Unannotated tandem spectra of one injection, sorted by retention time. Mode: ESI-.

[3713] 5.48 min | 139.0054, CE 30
70.2436; 4
76.6426; 4
92.1071; 5
96.9585; 100
139.0052; 33

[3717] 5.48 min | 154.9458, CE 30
72.9914; 4
154.9458; 100

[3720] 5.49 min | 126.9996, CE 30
81.0117; 93
88.2211; 91
88.4485; 89
89.5787; 100

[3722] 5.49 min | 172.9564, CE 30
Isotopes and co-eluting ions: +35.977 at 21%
154.9458; 100
172.9564; 20

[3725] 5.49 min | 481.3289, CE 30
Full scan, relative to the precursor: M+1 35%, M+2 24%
83.0488; 100
147.8567; 66
160.9722; 62
171.9624; 61
203.0829; 74
206.1661; 67

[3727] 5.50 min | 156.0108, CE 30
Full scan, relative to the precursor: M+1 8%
78.9716; 2
79.9793; 3
92.0490; 44
156.0109; 100

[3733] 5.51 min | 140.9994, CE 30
72.7239; 91
87.0367; 100
107.0381; 81

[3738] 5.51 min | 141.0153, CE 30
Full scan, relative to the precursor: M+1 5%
70.9781; 86
77.9754; 93
90.8657; 84
91.9665; 83
104.1307; 81
108.0847; 90
110.9718; 89
114.1541; 89
114.8977; 90
117.0257; 87
122.0500; 100
128.0034; 84
131.8768; 96

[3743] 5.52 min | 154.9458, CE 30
72.9915; 2
98.9097; 1
154.9458; 100

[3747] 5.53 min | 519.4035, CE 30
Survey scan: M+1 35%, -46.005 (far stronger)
473.3983; 100

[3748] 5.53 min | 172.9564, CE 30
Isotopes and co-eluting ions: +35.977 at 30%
154.9457; 100
172.9564; 22

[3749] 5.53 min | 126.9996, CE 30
115.1572; 100

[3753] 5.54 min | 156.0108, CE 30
79.9795; 4
92.0489; 53
156.0109; 100

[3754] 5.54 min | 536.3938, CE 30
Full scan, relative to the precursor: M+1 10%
110.6592; 86
116.5167; 91
137.1109; 95
201.3615; 100

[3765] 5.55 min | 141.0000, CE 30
72.2073; 93
76.9643; 89
121.2741; 100

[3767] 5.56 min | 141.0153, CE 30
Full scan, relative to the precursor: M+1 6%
93.1327; 72
129.9290; 100
136.7310; 73

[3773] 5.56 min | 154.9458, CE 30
72.9915; 2
154.9458; 100

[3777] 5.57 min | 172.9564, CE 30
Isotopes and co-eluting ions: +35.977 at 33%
154.9458; 100
172.9564; 21

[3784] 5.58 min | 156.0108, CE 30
78.9717; 4
79.9797; 3
92.0490; 45
156.0109; 100

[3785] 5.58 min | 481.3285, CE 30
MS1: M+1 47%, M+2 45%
75.1110; 100
190.5227; 81
218.0998; 88
221.3750; 85
266.7795; 89
309.9168; 92

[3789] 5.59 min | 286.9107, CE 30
201.2825; 3
214.9130; 4
232.9235; 100

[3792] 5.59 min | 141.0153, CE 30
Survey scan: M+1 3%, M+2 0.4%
77.2514; 79
77.5879; 75
94.6523; 100
112.0634; 87

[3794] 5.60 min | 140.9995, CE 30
81.1614; 86
87.5093; 100

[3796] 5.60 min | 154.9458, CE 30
72.9914; 2
78.5823; 1
108.4818; 1
154.9457; 100

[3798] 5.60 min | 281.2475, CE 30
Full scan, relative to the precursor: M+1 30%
201.1414; 2
281.2476; 100

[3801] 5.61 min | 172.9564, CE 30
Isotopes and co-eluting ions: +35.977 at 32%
154.9458; 100
172.9564; 19

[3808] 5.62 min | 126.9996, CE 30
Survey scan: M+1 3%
93.6716; 94
100.0559; 100

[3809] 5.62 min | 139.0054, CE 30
96.9585; 100
139.0054; 31

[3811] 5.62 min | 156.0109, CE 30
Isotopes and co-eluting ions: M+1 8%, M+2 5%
78.9719; 3
79.9795; 3
92.0490; 52
156.0109; 100

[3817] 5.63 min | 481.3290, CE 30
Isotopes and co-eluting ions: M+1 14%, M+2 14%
203.0768; 100
203.0977; 73
408.8411; 74
445.9783; 80

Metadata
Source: Homo sapiens
Instrument: Thermo Q Exactive Plus Orbitrap
Time: time point 11
Material: jejunum lumen supernatant
Method: CSH, negative mode
Sample: factor: Time point 11
Project: Metabolomics Analysis of Time-Series Gastrointestinal Lumen Samples
